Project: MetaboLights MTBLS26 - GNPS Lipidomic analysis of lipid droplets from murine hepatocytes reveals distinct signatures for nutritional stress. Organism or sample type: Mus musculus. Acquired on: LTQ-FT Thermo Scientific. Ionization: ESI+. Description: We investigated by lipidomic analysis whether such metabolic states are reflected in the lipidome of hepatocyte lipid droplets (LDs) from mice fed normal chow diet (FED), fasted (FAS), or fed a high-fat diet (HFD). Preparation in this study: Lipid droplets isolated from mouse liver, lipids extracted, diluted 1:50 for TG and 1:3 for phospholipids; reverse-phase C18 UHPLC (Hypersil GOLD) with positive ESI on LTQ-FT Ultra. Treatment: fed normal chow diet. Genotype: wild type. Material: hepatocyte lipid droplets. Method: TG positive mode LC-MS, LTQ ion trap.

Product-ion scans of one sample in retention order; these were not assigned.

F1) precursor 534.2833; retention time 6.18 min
mz,intensity
310.3636,7
319.0000,7
321.0477,12
343.2289,16
374.6806,12
398.0000,6
402.8561,19
406.8630,16
421.3636,5
433.7516,13
465.8107,100
473.2727,6
473.9247,33
475.0909,6
487.8727,35
489.7215,21
498.4637,32
517.0857,51

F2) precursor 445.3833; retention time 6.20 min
mz,intensity
216.9968,1
227.0608,2
241.0308,1
308.8741,4
340.9787,11
377.1378,4
377.8571,1
398.9404,2
427.3346,1
428.9347,100

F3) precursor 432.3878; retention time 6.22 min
mz,intensity
173.0071,15
174.2169,25
175.1784,38
176.1603,26
193.0369,17
209.2005,17
210.2156,16
219.0815,16
227.0736,19
228.1277,64
243.9885,100
244.9541,74
273.1341,13
295.7295,19
344.0010,31
347.0021,12
363.8416,42
364.9645,23
369.0831,11
385.9315,23
387.0519,68
415.2656,30

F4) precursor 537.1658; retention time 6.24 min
mz,intensity
221.0854,1
281.0454,20
281.9861,29
298.8339,2
356.0475,1
376.8838,2
400.7402,2
416.1483,2
468.8727,8
491.0734,1
503.2391,3
504.0433,35
519.7553,100
527.7773,2

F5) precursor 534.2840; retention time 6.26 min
mz,intensity
295.1818,7
306.8595,24
316.9509,19
318.8124,28
319.6747,20
329.7273,8
343.2812,35
357.1377,14
405.0102,30
434.3818,27
452.7785,15
465.8540,100
466.7385,52
478.5455,6
487.8182,8
489.3092,20
490.2265,42
496.5455,6
516.5362,32
525.0000,7

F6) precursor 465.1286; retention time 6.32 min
mz,intensity
171.1932,50
249.8991,8
251.2264,6
252.0402,6
283.1776,10
304.9549,7
328.8715,15
339.0909,3
346.9622,6
377.0909,2
379.8180,8
396.7264,100
397.2727,3
405.0206,13
407.0760,13
418.9378,59
419.4546,3
420.4093,6
446.7270,7
447.2879,40
448.0406,52
458.9580,5

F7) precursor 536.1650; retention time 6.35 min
mz,intensity
221.1122,1
281.0080,42
436.9141,1
467.6629,3
502.8320,31
518.7505,100
527.0114,1

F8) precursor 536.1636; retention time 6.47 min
mz,intensity
221.1156,3
281.0542,55
298.7691,2
399.9707,2
414.8973,2
467.7416,2
502.8773,30
518.7167,100

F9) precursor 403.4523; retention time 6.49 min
mz,intensity
188.0909,2
189.9148,8
217.1431,6
228.9453,4
231.1328,5
236.0909,2
257.7770,3
264.9091,2
267.0500,13
277.0306,21
299.1818,2
318.7227,6
328.8663,4
334.7442,100
335.4173,4
336.2727,2
344.0909,2
385.2505,20
386.1855,13

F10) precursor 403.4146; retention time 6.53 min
mz,intensity
189.1419,4
189.9597,20
216.7775,5
226.9909,6
236.2276,5
267.0453,11
273.1383,4
275.1338,4
321.0014,9
322.7273,2
328.7831,16
334.9541,100
341.8609,3
343.3229,4
344.2159,4
344.8992,8
357.0052,13
358.8105,7
361.2343,3
376.2342,4
385.3233,20
385.8388,10

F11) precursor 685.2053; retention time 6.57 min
mz,intensity
220.9506,2
222.2131,4
281.0739,4
298.8182,1
326.0790,4
341.0736,22
342.0395,25
355.1042,12
356.1197,18
358.3648,3
370.8723,2
429.0081,75
430.0014,100
445.1375,1
548.7730,2
576.6788,2
577.3115,2
577.8711,2
602.5949,1
616.7290,14
667.5593,7

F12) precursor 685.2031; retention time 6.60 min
mz,intensity
221.1835,4
268.1303,3
281.1302,6
294.8626,1
340.9114,24
342.1047,22
355.0084,15
356.0101,17
358.3445,2
389.3203,1
428.9267,63
429.9987,100
445.2642,3
535.1336,2
548.7318,14
616.7689,8
667.5959,5

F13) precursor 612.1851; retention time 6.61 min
mz,intensity
221.1035,5
257.2697,2
266.9577,2
267.9940,3
269.0927,4
281.0553,8
282.1536,4
283.0594,5
354.9659,60
355.9721,36
357.0715,100
371.9463,2
372.9482,5
414.9450,2
505.1710,2
543.6586,4
551.6389,2
566.3708,2
578.5503,3
579.1146,8
594.6317,2
595.1658,2

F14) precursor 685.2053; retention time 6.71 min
mz,intensity
191.1799,3
207.1960,6
266.9546,1
268.0657,9
280.9095,6
325.0500,2
326.0497,6
340.8498,27
342.0542,24
354.9891,14
356.1217,16
428.9963,73
429.9788,100
466.3206,1
490.0476,1
548.6293,9
616.5676,16
624.7249,4
648.7285,2
667.9799,4

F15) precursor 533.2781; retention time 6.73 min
mz,intensity
269.2279,7
295.1311,11
319.3636,5
329.2727,4
336.7718,7
338.3636,4
362.8234,18
396.8563,32
413.3219,10
432.8102,15
433.3636,3
464.7852,100
465.8611,13
470.4113,11
486.9098,36
512.8614,17
514.7802,8

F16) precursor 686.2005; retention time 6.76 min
mz,intensity
271.2303,3
283.2885,4
326.2281,2
341.1177,13
342.0923,10
343.0767,22
351.0071,7
355.1501,8
356.0442,2
357.1585,25
359.0764,4
361.0435,3
370.9569,4
428.9423,42
429.9966,23
430.9401,100
491.0920,4
504.5042,3
549.6852,5
617.8387,4
639.4957,2
669.1893,4

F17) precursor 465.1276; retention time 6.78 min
mz,intensity
143.1396,6
171.1790,100
209.1818,2
293.0909,3
302.9574,5
328.8871,23
339.2366,7
346.4146,6
352.4099,5
379.7273,3
382.9938,8
396.8513,65
404.9491,13
419.0273,41
446.8648,8
447.4446,36
448.0294,48

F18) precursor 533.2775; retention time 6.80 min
mz,intensity
196.0909,2
385.8182,2
396.7700,22
433.0000,2
464.7553,100
473.0823,7
488.0334,5
496.7750,4
514.5455,2
515.2626,17

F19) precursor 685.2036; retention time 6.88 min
mz,intensity
207.0453,2
221.0351,3
222.1380,1
226.9971,3
267.0051,4
268.0499,1
284.9496,2
341.0639,27
342.0537,21
354.3207,1
354.9726,12
356.0026,16
384.6849,2
401.0481,1
428.9822,40
429.9342,100
445.9113,2
548.7503,5
616.7826,17
667.3140,4

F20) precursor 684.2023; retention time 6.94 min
mz,intensity
207.2080,2
221.1834,2
251.1895,1
267.0394,4
280.9172,3
325.0736,3
340.9497,36
354.9793,18
358.6916,3
370.8260,1
429.0502,100
445.1329,2
502.7806,4
598.7285,2
615.7721,3

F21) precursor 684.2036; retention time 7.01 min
mz,intensity
207.1550,2
221.1057,1
267.0853,3
281.0463,2
295.0894,2
325.0676,2
340.9095,36
354.9882,20
358.8269,3
428.9251,100
547.4484,1
615.6964,3

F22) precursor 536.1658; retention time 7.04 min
mz,intensity
221.1891,2
280.9745,58
296.9881,1
298.7690,6
467.6720,4
502.8063,38
503.4144,2
517.9099,1
518.7665,100

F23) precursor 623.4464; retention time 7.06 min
mz,intensity
184.0862,100
185.1630,32
486.7895,7
515.9556,1
554.7680,11
555.9048,1
576.5558,2
577.9581,1

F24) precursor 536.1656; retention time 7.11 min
mz,intensity
221.1349,2
280.9980,50
298.1602,2
298.8047,3
467.9277,3
502.7953,38
517.9481,2
518.8205,100

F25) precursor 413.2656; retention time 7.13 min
mz,intensity
101.0405,1
128.9509,1
171.1422,12
172.0471,1
189.0614,9
198.0534,1
216.9537,2
219.2223,1
226.9103,5
240.9572,2
255.1556,5
276.9314,5
297.1247,1
299.1389,2
301.0936,100
313.8554,1
327.8115,4
344.9100,40
353.1266,1
366.9727,4
395.3271,7

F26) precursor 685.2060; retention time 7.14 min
mz,intensity
207.1726,3
221.9587,2
267.1292,14
267.9467,2
281.2216,1
285.8723,1
294.9579,1
341.0705,21
342.0945,14
355.1170,18
356.1099,11
359.7332,4
428.9702,55
429.9484,100
445.6844,1
490.9138,2
548.6573,8
569.4939,1
616.6730,9

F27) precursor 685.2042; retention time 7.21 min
mz,intensity
222.2777,3
267.1693,4
267.9019,3
326.1461,2
341.1440,16
342.0698,36
355.1232,15
356.0723,12
358.6830,3
401.6811,2
429.0091,75
430.0315,100
444.9998,3
446.2676,3
503.9471,1
511.4145,1
548.8073,7
577.9022,2
616.8463,11
617.6853,2
635.0471,2
667.9554,2

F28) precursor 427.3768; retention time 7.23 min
mz,intensity
101.1357,2
111.1047,15
113.0449,1
129.1620,57
147.1814,5
185.2293,5
251.0835,2
268.9162,100
287.0676,25
290.8327,13
296.8666,2
299.3304,2
301.1915,3
307.1235,1
315.1895,2
320.3083,1
344.8117,2
358.8626,34
367.1066,3
368.8838,3
380.9525,3
409.2104,10

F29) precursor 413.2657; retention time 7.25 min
mz,intensity
129.1002,5
156.9570,1
171.1398,5
171.9480,1
189.1020,3
231.2256,1
233.1309,1
240.9528,1
254.7686,2
268.7818,2
270.8716,1
276.8750,13
287.0685,3
301.1028,100
344.7552,38
345.9638,3
353.0453,3
355.3188,2
356.6796,2
366.9024,4
395.3590,2

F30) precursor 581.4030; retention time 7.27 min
mz,intensity
368.0529,2
439.3666,14
440.2737,100
444.8613,9
474.0061,3
512.7812,13
534.6280,3
572.5311,4

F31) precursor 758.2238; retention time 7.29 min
mz,intensity
220.9845,6
249.1356,3
265.0000,1
269.0909,1
281.0195,100
298.7951,4
324.9952,6
340.9460,3
355.1723,7
415.0334,6
429.0214,18
473.2727,2
502.9104,30
621.8191,2
689.7265,13
696.4546,2
700.5455,1
711.7711,2
737.7678,3

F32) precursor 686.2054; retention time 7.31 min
mz,intensity
207.1408,3
223.2678,6
265.1105,4
266.9455,3
269.2263,3
281.2086,8
341.0139,34
342.1291,13
343.0821,39
354.9872,9
356.0833,7
357.0633,33
385.1426,3
429.0317,57
430.0307,42
430.8818,100
559.8652,5
579.1316,3
617.8473,19
641.9568,5
653.1323,5
668.8763,8

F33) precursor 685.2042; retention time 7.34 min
mz,intensity
221.1319,5
266.9062,3
326.1837,3
341.0637,30
342.0598,38
355.0573,11
356.0334,17
428.9394,68
429.9215,100
503.8241,4
548.6829,7
551.6783,2
600.6794,2
616.8595,11
627.0991,3
638.6390,3
640.0545,2
667.7739,10

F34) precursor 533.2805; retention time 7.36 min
mz,intensity
264.8661,4
370.9091,2
396.0108,11
396.8984,23
404.7708,6
422.8539,7
426.0464,5
433.1818,2
448.5009,4
451.0000,3
459.9091,2
464.8382,100
469.9573,6
472.8696,5
475.0914,7
475.9949,10
486.8656,5
489.2342,6
512.7400,10
514.6819,6
515.2305,20
515.7358,14

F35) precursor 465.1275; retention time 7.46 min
mz,intensity
181.0418,5
251.8835,13
271.1333,3
282.0909,2
295.0000,1
300.2344,3
302.9883,11
306.8182,1
328.8531,20
378.7823,4
396.7748,100
404.9091,1
406.9023,7
419.0802,22
420.4143,4
430.0000,2
444.8645,6
446.7710,3
447.4465,7
448.0028,18

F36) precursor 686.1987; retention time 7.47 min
mz,intensity
267.0496,2
268.7671,3
297.1669,5
336.8627,2
341.1195,13
342.2137,8
342.9215,44
355.0199,12
355.9467,2
357.1800,24
360.4111,12
428.6810,13
429.2128,20
429.9729,50
431.0371,100
549.8954,4
568.2286,2
617.5455,1
636.5973,3
640.3233,2
667.6243,5
669.1431,7

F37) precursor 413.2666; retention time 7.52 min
mz,intensity
129.1463,2
171.0409,6
189.0067,6
211.2327,1
217.0136,2
218.9843,3
269.1374,3
277.0070,11
287.0084,2
301.0419,100
327.9528,1
344.8592,22
350.3074,1
354.7961,5
357.2324,1
368.6740,2
394.1802,2

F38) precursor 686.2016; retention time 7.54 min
mz,intensity
251.0529,2
267.1251,7
268.8672,4
341.0214,22
341.9818,10
342.9227,15
355.0360,15
356.4009,2
357.0213,7
359.1029,4
359.9503,2
371.1818,1
416.1331,2
429.0507,56
429.9488,42
430.9162,100
509.1818,1
550.1292,3
617.5518,7
640.0000,1
668.3317,9
669.2728,1

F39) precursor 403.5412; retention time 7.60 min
mz,intensity
177.1300,6
189.9211,17
201.1818,1
216.8102,7
226.8550,6
253.1680,9
266.9769,13
277.1309,3
279.1818,1
283.0070,4
286.8321,7
303.2727,2
318.1818,2
328.8753,3
333.4084,3
334.8036,100
335.3636,3
336.0794,20
357.0023,6
358.2246,5
359.7273,2
386.4469,5

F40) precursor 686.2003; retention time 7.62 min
mz,intensity
207.2300,2
221.2670,4
250.8692,2
268.2293,2
299.2727,1
340.9310,25
342.0404,16
343.0470,25
349.0465,2
355.0876,4
356.0335,7
356.9906,3
372.7841,2
428.9880,34
429.9417,48
431.0228,100
444.9554,2
446.9052,3
490.6803,2
639.9732,7
668.1360,3

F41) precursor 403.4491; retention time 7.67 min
mz,intensity
187.9091,1
189.9412,11
216.9954,7
240.9601,5
243.0909,1
244.0909,2
253.0000,1
262.9089,5
265.8708,8
266.9005,20
277.0749,15
284.1773,17
290.9297,11
321.0495,10
328.7669,16
334.8780,100
335.7273,2
342.7273,2
345.0743,10
356.9666,9
384.6901,5
385.2428,9

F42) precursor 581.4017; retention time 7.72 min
mz,intensity
244.2284,2
280.0909,1
439.2567,5
440.4051,100
444.8046,12
512.8916,13
520.9456,10
534.7273,1
536.2728,1
550.1765,4
563.2725,7

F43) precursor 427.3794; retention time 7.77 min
mz,intensity
129.1146,58
141.1380,1
185.2003,4
227.2291,2
230.8064,2
251.2266,2
268.2998,10
269.0671,100
286.9638,38
290.8463,7
301.0094,6
315.1258,6
342.0110,2
357.9012,3
358.8236,22
359.8589,2
369.3699,2
371.4132,1
380.8911,6
382.9622,1
386.0183,3
409.3059,7

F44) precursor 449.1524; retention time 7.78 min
mz,intensity
192.7828,1
236.0162,100
241.8606,1
248.9611,1
309.2218,2
312.9913,2
320.9592,1
332.8707,1
337.3147,1
345.0939,2
348.7800,1
373.3987,1
380.8536,16
388.7700,1
402.9895,6
430.2641,2
432.8546,14

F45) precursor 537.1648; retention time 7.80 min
mz,intensity
281.0768,20
281.9974,29
298.0426,2
298.8544,2
401.0592,2
468.8203,13
492.9949,1
503.5288,5
504.0514,34
518.9077,2
519.7789,100
528.0334,3

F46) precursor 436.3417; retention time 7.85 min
mz,intensity
174.0390,1
222.9602,25
266.1395,1
299.7469,4
301.0191,3
309.9025,5
310.9557,1
348.0381,1
367.9402,4
368.8641,17
380.2281,1
388.3105,1
389.7687,1
390.7793,100
391.2799,55
407.1772,2
418.2557,3
419.3160,3

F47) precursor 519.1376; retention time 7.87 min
mz,intensity
276.9549,1
281.1239,44
298.7015,10
304.9516,2
376.6846,1
382.8722,5
397.1448,2
428.8667,1
437.0071,3
450.7783,18
460.8210,2
473.1246,100
473.9012,5
474.4106,8
501.2931,2
503.0243,26

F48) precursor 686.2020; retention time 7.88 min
mz,intensity
220.9952,5
238.8255,4
267.2127,11
283.2278,3
341.0133,33
342.1233,17
343.0279,17
355.1019,6
355.9584,2
356.9709,9
360.1409,3
428.9231,36
429.8902,27
431.0822,100
446.0400,4
489.2206,3
490.9509,2
505.2224,2
549.7258,4
617.5672,13
668.5001,2
669.1727,8

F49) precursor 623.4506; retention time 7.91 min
mz,intensity
184.1386,100
185.0977,20
356.1370,1
358.9587,1
418.6717,2
428.9523,2
472.9635,2
473.7837,2
486.8889,9
554.8097,17
587.3525,3

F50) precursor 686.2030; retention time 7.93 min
mz,intensity
207.0046,9
221.1055,6
268.0909,2
269.0451,5
282.0909,1
325.0000,1
341.1173,22
342.0502,14
343.0760,18
354.8182,1
356.0919,4
357.0092,12
361.0000,1
428.9644,45
429.9710,42
430.9102,100
472.7273,1
503.3636,2
557.8182,1
625.8798,9
640.4546,1
669.3574,8

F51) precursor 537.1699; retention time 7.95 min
mz,intensity
220.7976,2
281.0104,23
281.9960,20
298.6884,2
299.7143,4
323.9539,1
332.9051,1
400.9660,3
454.7470,2
468.7520,8
503.8615,38
519.7448,100
527.8148,2

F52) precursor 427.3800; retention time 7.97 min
mz,intensity
129.0455,59
185.1853,5
243.0862,2
251.2865,2
257.1921,2
267.8624,2
268.9162,100
286.2675,2
287.0390,46
288.7216,2
290.9444,6
300.8573,4
315.1409,2
342.2761,5
344.9036,4
358.7982,29
367.0449,5
371.3661,3
380.8391,3
381.3690,2
383.0560,3
409.3095,12

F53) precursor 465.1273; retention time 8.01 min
mz,intensity
171.1055,87
180.1818,2
226.9520,7
251.9921,9
270.9610,6
285.1273,5
290.9555,5
298.0408,7
302.8688,5
328.9053,9
348.2727,2
382.9016,11
393.3636,2
396.7588,100
407.0408,5
419.0819,35
420.3647,10
421.9535,5
446.4640,12
447.0321,26
447.7641,70

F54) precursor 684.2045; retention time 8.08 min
mz,intensity
221.1080,3
267.0330,5
280.9990,4
341.0251,35
355.0667,24
371.1748,1
429.0556,100
558.1443,1

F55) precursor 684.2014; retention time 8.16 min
mz,intensity
221.1398,4
267.0856,4
281.1314,5
340.9645,41
354.9966,28
358.2823,1
358.8358,2
428.9694,100
444.9925,4
498.0146,1
502.9660,2
615.7983,5
666.6272,3

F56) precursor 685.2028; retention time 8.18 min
mz,intensity
208.0858,5
308.9656,2
341.0145,35
342.0659,32
355.0802,10
356.0948,11
358.1385,2
359.8820,4
400.9541,2
428.9277,56
429.9700,100
534.8655,3
548.4597,4
558.6226,3
602.5068,2
616.6602,12
617.2225,2
638.8615,2
661.8163,5
667.2634,9
668.0587,2
670.6851,4

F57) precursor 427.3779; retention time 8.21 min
mz,intensity
129.0247,58
140.9649,4
147.1724,4
232.9114,2
251.1740,5
268.2298,3
268.9610,100
287.0031,37
290.8409,9
296.1358,1
297.0281,3
300.6999,4
301.3240,2
302.0862,2
310.9958,2
344.8118,2
358.8158,19
359.9864,5
370.1367,2
381.1390,5
382.1111,3
409.3753,14

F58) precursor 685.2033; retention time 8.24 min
mz,intensity
281.2812,2
281.9604,1
284.8698,2
341.0794,22
341.9538,22
355.1107,10
356.0434,19
359.8613,6
428.9567,66
430.0105,100
457.2327,2
490.0484,2
503.0447,2
504.0893,4
511.3188,1
534.9584,1
548.8507,4
558.5048,2
616.7463,7
617.7157,3
667.0950,11
667.6625,11

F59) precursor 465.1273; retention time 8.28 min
mz,intensity
172.1359,12
227.0909,4
271.1624,32
303.0909,3
307.0000,4
314.8182,4
323.1313,10
329.1320,8
338.9965,12
356.0000,4
396.8967,96
404.9580,9
418.2727,3
418.9795,100
419.9141,11
429.1818,4
446.3680,31
447.0740,39
447.9719,57

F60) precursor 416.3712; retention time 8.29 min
mz,intensity
126.9258,11
203.1544,28
220.7786,4
260.2259,4
261.1818,2
265.9577,35
279.9477,81
297.1799,8
327.0381,25
328.0685,42
329.0461,18
333.9630,5
340.7629,5
348.0308,37
348.8901,18
369.8795,41
370.9705,100
372.0462,7
378.4067,4
398.2315,5
399.3225,5
400.1258,5

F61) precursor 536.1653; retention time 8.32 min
mz,intensity
221.1089,1
280.9886,62
297.0840,3
467.7395,2
502.8242,41
517.9427,2
518.7458,100

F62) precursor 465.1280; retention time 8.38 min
mz,intensity
109.1306,5
171.9558,4
193.2282,6
201.2217,4
227.0909,2
249.9091,2
267.1373,4
294.8182,2
303.2727,2
328.8614,9
340.0500,6
366.3094,4
396.7873,100
406.9609,5
409.3636,2
419.0209,46
419.8282,8
420.8102,11
422.3636,2
445.9301,18
447.2761,29
448.0844,26

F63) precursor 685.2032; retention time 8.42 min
mz,intensity
207.0419,3
266.9577,2
281.0853,3
341.0031,26
342.0504,35
355.0216,17
356.0913,21
371.1352,2
371.6797,2
385.3130,2
428.9393,63
429.9122,100
490.0898,3
503.8652,3
513.5453,4
520.4166,2
548.8539,16
601.0451,2
602.6819,4
616.6547,12
622.5952,2
667.1001,6
